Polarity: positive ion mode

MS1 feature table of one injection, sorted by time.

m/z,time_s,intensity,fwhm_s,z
355.278,636,7.1e1,5,1
336.267,636,5.2e1,4,-
697.402,636,3.7e1,4,-
764.446,636,2.6e1,5,1
279.236,636,2.4e1,6,-
229.148,636,2.1e1,3,-
575.264,636,1.6e1,4,-
715.335,636,6.7e1,6,1
703.835,636,4.2e1,5,-
728.307,636,3.5e1,5,-
1383.703,636,3.3e1,4,-
285.126,636,2.9e1,7,2
668.352,636,2.8e1,6,-
1042.019,636,2.6e1,4,-
568.234,636,2.5e1,4,-
577.275,636,2.4e1,4,-
731.788,636,2.4e1,5,-
163.153,636,1.9e1,4,-
325.119,636,1.8e1,4,-
461.292,636,1.8e1,3,-
572.248,636,1.6e1,5,-
1406.674,637,7.1e1,4,1
366.149,637,6.4e1,7,-
286.125,637,3.5e1,7,-
839.448,637,2.8e1,4,-
735.303,637,2.7e1,4,1
1380.226,637,2.4e1,3,2
776.309,637,1.6e1,4,-
673.314,637,3.6e1,6,-
633.303,637,2.9e1,5,-
1335.738,637,1.7e1,4,-
595.291,638,3.5e1,5,-
358.153,638,2.4e1,3,-
468.318,638,6.1e1,6,-
1152.667,638,3.8e1,5,-
450.233,641,2.6e1,3,-
458.279,641,3.7e1,3,-
469.147,641,2.5e1,6,-
143.963,641,1.8e1,6,-
111.523,642,2.2e1,19,-
